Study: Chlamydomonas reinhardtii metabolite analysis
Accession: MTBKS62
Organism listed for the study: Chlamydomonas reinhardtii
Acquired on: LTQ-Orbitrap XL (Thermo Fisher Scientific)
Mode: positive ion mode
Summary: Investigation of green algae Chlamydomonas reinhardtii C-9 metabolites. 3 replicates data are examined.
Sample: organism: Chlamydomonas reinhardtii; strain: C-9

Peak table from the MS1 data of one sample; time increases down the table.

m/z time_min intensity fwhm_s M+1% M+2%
743.032 40.75 7.1e4 11 - -
567.587 40.75 4.4e4 9 - -
555.935 40.75 4.2e4 29 - -
308.998 40.75 3.3e4 33 - -
848.377 40.75 3.2e4 63 - -
610.265 40.75 3.2e4 40 - -
416.200 40.75 3.1e4 59 - -
308.018 40.75 2.9e4 16 - -
1124.741 40.75 2.9e4 52 - -
563.838 40.78 3.3e4 96 - -
1124.636 40.78 3.0e4 42 - -
819.902 40.82 4.5e4 45 71 -
609.246 40.86 3.9e4 51 - -
605.821 40.86 3.3e4 36 - -
563.340 40.89 8.5e4 145 - -
498.914 40.89 5.9e4 20 - -
424.684 40.89 5.2e4 15 - -
811.476 40.89 3.9e4 27 - -
889.394 40.89 3.8e4 36 - -
571.619 40.89 3.0e4 25 - -
811.463 40.93 6.9e4 40 - -
820.653 40.93 6.6e4 41 - -
1127.548 40.93 4.4e4 90 - -
821.366 40.93 3.9e4 11 62 -
932.384 40.93 3.3e4 16 - -
198.786 40.93 3.2e4 11 - -
1137.536 40.93 3.2e4 40 - -
1196.922 40.93 3.0e4 63 - -
1430.683 40.93 2.9e4 43 - -
810.972 41.08 5.7e4 49 - -
817.421 41.16 3.3e4 45 - -
881.884 41.23 3.5e4 20 - -
341.962 41.23 3.3e4 11 - -
1911.604 41.31 7.3e4 16 139 -
1121.173 41.31 3.7e4 16 - -
1283.309 41.31 3.4e4 27 - -
1128.605 41.31 3.2e4 25 - -
609.314 41.38 4.9e4 22 - -
875.949 41.38 3.8e4 22 - -
810.336 41.46 5.0e4 63 - -
411.442 41.46 3.2e4 23 - -
811.494 41.61 3.0e4 34 - -
810.492 41.72 5.0e4 9 - -
1136.534 41.72 4.5e4 7 41 -
932.384 41.72 3.1e4 16 - -
980.372 41.72 2.9e4 18 - -
680.316 41.72 2.9e4 31 - -
308.998 41.75 3.2e4 11 - -
420.690 41.83 4.8e4 20 - -
